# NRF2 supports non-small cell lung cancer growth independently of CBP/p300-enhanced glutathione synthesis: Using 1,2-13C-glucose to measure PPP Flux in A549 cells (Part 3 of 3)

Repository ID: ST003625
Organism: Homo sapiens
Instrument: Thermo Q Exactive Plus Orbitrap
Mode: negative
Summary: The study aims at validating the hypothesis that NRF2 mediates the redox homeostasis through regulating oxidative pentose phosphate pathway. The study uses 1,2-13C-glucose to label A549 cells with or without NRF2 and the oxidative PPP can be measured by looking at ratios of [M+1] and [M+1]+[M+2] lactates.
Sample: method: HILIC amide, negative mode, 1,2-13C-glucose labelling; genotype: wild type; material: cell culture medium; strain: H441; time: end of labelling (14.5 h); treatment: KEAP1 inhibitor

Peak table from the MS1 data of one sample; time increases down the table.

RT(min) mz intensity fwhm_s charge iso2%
2.06 127.025 8.2e4 2 - -
2.06 242.026 8.0e4 3 - -
2.06 302.091 8.0e4 2 - -
2.06 309.101 7.8e4 4 - -
2.06 137.035 1.3e6 4 1 -
2.06 130.956 9.2e5 6 - -
2.06 160.935 7.4e5 2 - -
2.06 248.846 5.0e5 10 - -
2.06 174.963 4.8e5 3 1 37
2.06 275.036 4.3e5 10 - -
2.06 132.953 4.1e5 10 - -
2.06 238.913 3.1e5 2 - -
2.06 159.905 2.7e5 3 - -
2.06 105.969 2.3e5 3 - -
2.06 254.938 2.2e5 3 - -
2.06 173.828 2.2e5 14 - -
2.06 150.886 1.5e5 4 - -
2.06 204.825 1.4e5 4 - -
2.06 173.967 1.3e5 3 - -
2.06 303.049 1.3e5 2 - -
2.06 202.828 1.2e5 5 - -
2.06 262.784 1.0e5 3 - -
2.06 268.801 9.9e4 3 - -
2.06 339.200 9.8e4 5 - -
2.06 323.961 8.3e4 9 - -
2.06 348.899 8.0e4 5 - -
2.06 278.758 7.8e4 3 - -
2.06 240.028 7.5e4 5 - -
2.06 210.842 7.4e4 2 - -
2.07 132.867 9.5e5 2 - -
2.07 103.972 7.1e5 2 - -
2.07 252.941 5.6e5 9 - -
2.07 138.889 2.8e5 9 - -
2.07 300.068 2.7e5 4 - -
2.07 166.983 1.2e5 3 - -
2.07 161.935 1.1e5 2 - -
2.07 237.916 1.1e5 2 - -
2.07 295.085 1.0e5 3 - -
2.07 469.141 1.0e5 3 - -
2.07 399.107 9.5e4 3 - -
2.07 284.775 9.4e4 4 - -
2.07 328.062 8.4e4 4 - -
2.07 270.798 8.0e4 3 - -
2.07 127.947 7.8e4 4 - -
2.07 102.971 7.6e4 2 - -
2.07 303.067 7.6e4 6 - -
2.07 173.885 7.3e4 6 - -
2.07 194.955 1.1e5 10 - -
2.07 187.097 1.0e5 8 - -
2.08 128.891 7.2e5 8 - -
2.08 123.901 6.3e5 3 - -
2.08 96.921 5.3e5 8 - -
2.08 76.953 2.7e5 8 - -
2.08 272.883 4.3e5 2 - -
2.08 364.889 1.4e5 4 1 65
2.08 118.968 1.4e5 10 - -
2.08 160.841 1.2e5 8 - -
2.08 248.998 9.0e4 7 - -
2.09 314.995 1.6e5 18 - -
2.09 144.922 1.1e5 4 - -
2.09 270.898 1.1e5 3 - -
2.09 310.902 7.6e4 3 - -
2.09 273.883 7.4e4 3 - -
2.09 209.934 9.9e5 6 1 -
2.09 123.901 5.3e5 9 - -
2.09 116.971 2.8e5 1 - -
2.09 100.932 2.8e5 3 - -
2.09 233.924 1.2e5 3 - -
2.09 335.902 7.8e4 4 - -
2.09 286.912 1.3e6 6 - -
2.09 146.866 1.3e6 3 - -
2.09 232.924 6.0e5 6 - -
2.09 61.019 1.7e5 1 - -
2.09 154.946 1.7e5 6 - -
2.09 287.911 1.6e5 6 - -
2.09 367.873 9.5e4 7 - -
2.10 176.843 1.3e6 9 - -
2.10 235.953 2.9e5 3 - -
2.10 125.899 2.0e5 6 - -
2.10 386.945 8.4e4 5 - -
2.10 239.201 7.1e4 3 - -
2.11 311.912 2.0e5 5 - -
2.11 134.888 1.3e5 3 - -
2.11 60.031 1.2e5 3 - -
2.11 116.034 7.7e4 8 - -
2.11 124.990 3.5e5 7 - -
2.11 134.945 1.5e5 5 - -
2.11 238.926 7.7e4 3 - -
2.12 130.888 7.2e5 8 - -
2.12 137.939 1.2e5 7 - -
2.12 170.910 1.1e5 9 - -
2.12 95.980 8.9e4 12 - -
2.12 178.842 9.3e5 9 - -
2.12 153.868 4.5e5 6 - -
2.12 249.003 8.7e4 7 - -
2.12 328.959 7.6e4 6 - -
2.13 132.899 1.1e6 2 - -
2.13 348.869 9.8e5 7 - -
2.13 312.908 7.3e5 6 1 -
2.13 178.839 5.8e5 8 - -
2.13 257.939 5.0e5 7 - -
2.13 136.862 2.7e5 8 - -
2.13 350.867 2.1e5 5 - -
2.13 134.843 1.5e5 2 - -
2.13 251.945 1.4e5 7 - -
2.13 156.944 1.2e5 5 - -
2.13 332.916 6.5e5 4 1 11
2.13 155.865 2.8e5 10 - -
2.13 275.935 1.0e5 3 - -
2.13 174.953 8.3e4 5 - -
2.14 180.839 7.8e5 9 - -
2.14 148.863 4.9e5 7 - -
2.14 197.957 1.4e5 8 - -
2.14 346.872 1.3e6 7 - -
2.14 471.943 3.4e5 8 - -
2.14 276.931 3.1e5 4 - -
2.14 560.876 2.9e5 10 - -
2.14 159.938 2.5e5 9 - -
2.14 252.978 2.1e5 6 - -
2.14 182.836 1.4e5 8 - -
2.14 248.952 1.3e5 25 - -
2.14 234.931 1.3e5 5 - -
2.14 248.948 7.6e4 4 - -
2.14 132.867 1.0e6 4 - -
2.14 108.901 6.4e5 8 - -
2.14 134.864 6.0e5 8 - -
2.14 258.921 5.7e5 4 - -
2.14 314.905 3.7e5 5 - -
2.14 329.923 3.6e5 4 - -
2.14 250.945 2.8e5 3 - -
2.14 70.945 1.8e5 8 - -
2.14 259.921 1.3e5 4 - -
2.14 129.892 1.2e5 8 - -
2.14 105.988 1.0e5 13 - -
2.14 87.971 7.3e4 5 - -
2.15 250.981 5.0e5 7 - -
2.15 116.971 3.3e5 6 - -
2.15 259.936 1.8e5 7 - -
2.15 257.924 1.5e5 5 - -
2.15 562.874 1.3e5 10 - -
2.15 110.898 4.7e5 7 - -
2.15 192.958 2.6e5 9 - -
2.15 336.899 2.5e5 6 - -
2.15 168.913 1.9e5 8 - -
2.15 195.077 1.9e5 4 - -
2.15 253.942 1.1e5 5 - -
2.15 131.956 7.5e4 3 - -
2.15 260.918 7.1e4 4 - -
2.16 125.899 2.0e5 4 - -
2.16 300.968 1.7e5 6 - -
2.16 72.942 1.4e5 7 - -
2.16 127.896 8.2e4 12 - -
2.16 173.885 7.2e4 4 - -
2.16 169.086 7.0e4 8 - -
2.16 288.909 5.6e5 6 - -
2.16 172.957 5.4e5 6 - -
2.16 211.931 4.2e5 6 - -
2.16 135.944 3.2e5 7 - -
2.16 212.928 2.7e5 6 - -
2.16 268.901 2.0e5 6 - -
2.16 236.929 1.4e5 2 - -
2.16 171.888 1.2e5 5 - -
2.16 112.895 9.4e4 6 - -
2.16 234.921 9.3e4 3 - -
2.17 78.950 2.1e5 8 - -
2.17 162.838 9.3e4 8 - -
2.17 150.859 7.1e4 2 - -
2.17 249.100 4.8e5 11 - -
2.17 297.153 1.4e5 52 - -
2.17 206.822 8.6e4 4 - -
2.17 177.040 8.0e4 5 - -
2.17 208.845 7.3e4 1 - -
2.17 132.885 2.9e5 8 - -
2.17 321.024 2.5e5 4 - -
2.17 222.968 2.3e5 10 - -
2.17 280.938 1.7e5 4 - -
2.17 373.102 1.5e5 3 - -
2.17 385.228 9.1e4 3 - -
2.17 297.243 8.6e4 11 - -
2.18 130.956 9.5e5 4 - -
2.18 171.831 8.6e5 13 - -
2.18 160.935 8.0e5 2 - -
2.18 103.972 6.8e5 2 - -
2.18 220.970 5.3e5 9 - -
2.18 198.954 5.0e5 9 - -
2.18 174.963 4.2e5 2 - -
2.18 371.105 4.0e5 4 - -
2.18 398.104 3.5e5 3 1 43
2.18 238.913 3.4e5 2 - -
2.18 164.839 3.3e5 2 - -
2.18 105.969 3.0e5 2 - -
2.18 176.961 2.4e5 2 - -
2.18 156.042 2.3e5 3 - -
2.18 192.033 2.0e5 3 - -
2.18 134.944 2.0e5 4 - -
2.18 241.030 1.9e5 12 - -
2.18 152.883 1.4e5 4 - -
2.18 273.038 1.2e5 4 - -
2.18 273.128 1.1e5 3 - -
2.18 161.841 1.1e5 3 - -
2.18 323.020 1.1e5 3 - -
2.18 118.899 1.0e5 9 - -
2.18 197.807 9.9e4 9 - -
2.18 159.029 9.6e4 4 - -
2.18 344.075 9.5e4 2 - -
2.18 239.912 8.1e4 1 - -
2.18 286.772 8.1e4 3 - -
2.18 222.990 8.0e4 9 - -
2.18 247.041 8.0e4 10 - -
2.18 279.960 7.6e4 1 - -
2.18 166.050 7.5e4 3 - -
2.18 314.083 7.5e4 4 - -
2.18 275.054 7.4e4 10 - -
2.18 136.942 7.1e4 2 - -
2.18 135.970 1.2e6 7 - -
2.18 276.978 5.2e5 7 - -
2.18 162.841 3.9e5 2 - -
2.18 85.998 2.0e5 86 - -
2.18 112.014 2.0e5 11 - -
2.18 243.046 2.0e5 12 - -
2.18 134.900 1.7e5 2 - -
2.18 173.967 1.6e5 2 - -
2.18 166.022 1.4e5 7 - -
2.18 186.077 9.2e4 4 - -
2.18 346.118 9.1e4 2 - -
2.18 262.784 8.6e4 3 - -
2.18 208.072 8.0e4 6 - -
2.18 242.103 7.6e4 2 - -
2.18 241.050 7.3e4 2 - -
2.19 178.050 4.2e5 4 - -
2.19 175.000 4.1e5 12 - -
2.19 181.061 3.6e5 2 - -
2.19 192.911 2.7e5 3 - -
2.19 121.943 2.6e5 5 - -
2.19 122.975 2.3e5 4 - -
2.19 293.176 2.1e5 5 - -
2.19 126.904 1.8e5 22 - -
2.19 277.096 1.8e5 1 - -
2.19 187.046 1.8e5 3 - -
2.19 278.975 1.8e5 2 - -
2.19 329.153 1.7e5 2 - -
2.19 186.924 1.6e5 2 - -
2.19 259.050 1.5e5 3 - -
2.19 230.035 1.4e5 3 - -
2.19 275.981 1.3e5 6 - -
2.19 187.061 1.2e5 4 - -
2.19 137.986 1.1e5 3 - -
2.19 284.775 1.1e5 2 - -
2.19 270.798 1.0e5 2 - -
2.19 268.801 1.0e5 2 - -
2.19 357.078 9.7e4 2 - -
2.19 302.064 9.6e4 4 - -
2.19 309.101 9.6e4 2 - -
2.19 196.910 9.5e4 2 - -
2.19 406.987 9.2e4 2 - -
2.19 214.020 8.6e4 11 - -
2.19 121.051 8.5e4 12 - -
2.19 173.045 8.4e4 4 - -
2.19 260.787 7.9e4 1 - -
2.19 469.141 7.7e4 4 - -
2.19 329.064 7.3e4 3 - -
2.19 310.036 8.0e5 2 1 -
2.19 119.946 6.7e5 9 - -
2.19 190.036 6.4e5 3 - -
2.19 258.046 2.5e5 2 - -
2.19 196.903 2.2e5 3 - -
2.19 327.067 1.9e5 3 - -
2.19 119.975 1.8e5 3 - -
2.19 243.027 1.8e5 10 - -
2.19 277.033 1.7e5 4 - -
2.19 168.835 1.5e5 6 - -
2.19 245.034 1.5e5 2 - -
2.19 273.057 1.5e5 6 - -
2.19 172.829 1.4e5 3 - -
2.19 393.217 1.2e5 1 - -
2.19 144.040 1.1e5 2 - -
2.19 245.043 1.0e5 4 - -
2.19 98.060 1.0e5 3 - -
2.19 309.171 9.5e4 5 - -
2.19 315.068 7.8e4 4 - -
2.19 340.926 7.2e4 1 - -
2.19 127.947 7.2e4 6 - -
2.20 106.040 2.5e5 25 - -
2.20 191.049 2.1e5 2 - -
2.20 96.968 1.7e5 12 - -
2.20 357.240 1.4e5 2 - -
2.20 125.899 1.4e5 3 - -
2.20 257.819 1.2e5 2 - -
2.20 66.009 1.0e5 19 - -
2.20 118.040 7.9e4 6 - -
2.20 168.066 7.3e4 4 - -
2.20 190.970 8.4e4 9 - -
2.20 214.027 7.1e4 3 - -
2.20 137.023 7.1e4 4 - -
2.21 255.822 1.2e5 1 - -
2.21 236.953 6.0e5 4 - -
2.21 134.896 2.7e5 2 - -
2.21 213.879 1.6e5 2 - -
2.21 129.018 1.4e5 6 - -
2.21 216.853 7.9e4 3 - -
2.21 116.933 2.4e5 14 - -
2.21 161.913 2.1e5 4 - -
2.21 265.148 7.2e4 7 - -
2.22 119.016 1.1e6 2 - -
2.22 82.040 1.2e5 19 - -
2.22 225.926 8.3e4 3 - -
2.22 223.020 1.2e5 14 - -
2.23 127.000 9.0e5 5 - -
2.23 339.904 2.3e5 21 - -
2.23 243.160 1.1e5 6 - -
2.23 257.239 8.2e4 8 - -
2.23 346.260 9.4e4 15 - -
2.24 196.853 8.8e4 5 - -
2.24 248.846 4.8e5 7 - -
2.24 129.990 1.3e5 11 - -
2.24 249.002 8.0e4 3 - -
2.25 194.855 1.0e5 4 - -
2.25 351.221 1.0e5 6 - -
2.26 248.948 9.0e4 10 - -
2.26 122.035 9.4e4 5 - -
2.26 294.982 8.9e4 14 - -
2.27 119.016 1.0e6 8 - -
2.27 142.974 1.4e5 10 - -
2.27 125.899 9.2e4 1 - -
2.27 100.030 1.2e5 10 - -
2.28 379.252 8.2e4 6 - -
2.28 114.935 5.4e5 13 - -
2.28 60.019 1.9e5 4 - -
2.28 61.019 1.5e5 2 - -
2.28 125.899 1.0e5 2 - -
2.28 137.009 9.9e4 21 - -
2.29 253.075 1.1e5 14 - -
2.29 337.906 4.7e5 38 - -
2.29 249.100 4.6e5 7 - -
2.29 383.881 2.4e5 17 - -
2.29 240.036 9.2e4 11 - -
2.29 390.848 8.8e4 10 - -
2.31 141.091 7.6e4 4 - -
2.31 61.019 1.5e5 2 - -
2.31 157.122 3.6e5 5 - -
2.31 381.882 2.4e5 17 - -
2.32 127.000 1.0e6 8 - -
2.32 354.086 1.2e5 12 - -
2.32 392.847 9.7e4 8 - -
2.32 144.066 7.3e4 4 - -
2.32 266.078 7.1e4 2 - -
2.33 179.037 7.2e5 13 - -
2.33 154.993 2.3e5 11 - -
2.33 349.251 2.0e5 16 - -
2.34 146.907 1.6e5 3 - -
2.34 125.899 1.1e5 4 - -
2.36 135.970 8.8e5 3 - -
2.36 112.050 5.1e5 5 - -
2.37 249.099 4.0e5 3 - -
2.37 125.899 1.0e5 7 - -
2.37 116.971 1.0e5 4 - -
2.37 159.914 7.3e4 16 - -
2.38 66.017 1.7e5 21 - -
2.39 268.116 8.9e4 3 - -
2.40 216.981 2.7e5 4 - -
2.40 200.999 7.1e4 7 - -
2.41 249.109 1.1e5 3 - -
2.41 298.060 8.9e4 36 - -
2.42 130.991 1.1e6 14 - -
2.42 222.090 1.4e5 3 - -
2.43 248.846 3.9e5 6 - -
2.43 143.063 9.9e4 4 - -
2.43 119.016 1.0e6 1 - -
2.43 135.970 9.0e5 13 - -
2.43 116.933 2.1e5 4 - -
2.45 101.023 9.1e5 2 - -
2.45 127.000 9.2e5 2 - -
2.45 209.949 7.5e4 3 - -
2.46 105.045 7.4e4 12 - -
2.46 123.055 3.1e5 41 - -
2.46 183.102 7.9e4 9 - -
2.46 526.165 7.9e4 4 - -
2.47 125.899 8.8e4 3 - -
2.47 162.939 7.2e4 4 - -
2.47 249.100 3.7e5 5 - -
2.47 62.003 1.6e5 5 - -
2.47 248.994 1.1e5 9 - -
2.48 100.003 8.8e4 11 - -
2.49 98.023 1.3e6 5 - -
2.49 209.948 1.2e5 1 - -
2.50 116.971 1.3e5 5 - -
2.50 60.019 2.2e5 2 - -
2.50 173.045 1.0e5 4 - -
2.50 102.027 9.3e4 7 - -
2.51 248.846 3.6e5 5 - -
2.51 60.001 1.5e5 3 - -
2.51 226.083 8.3e4 4 - -
2.52 91.029 7.4e5 67 - -
2.52 146.907 1.7e5 3 - -
2.52 125.899 1.1e5 3 - -
2.52 119.016 9.8e5 3 - -
2.52 248.998 7.9e4 4 - -
2.53 157.122 3.8e5 69 - -
2.53 119.016 1.1e6 6 - -
2.53 187.060 2.4e5 4 - -
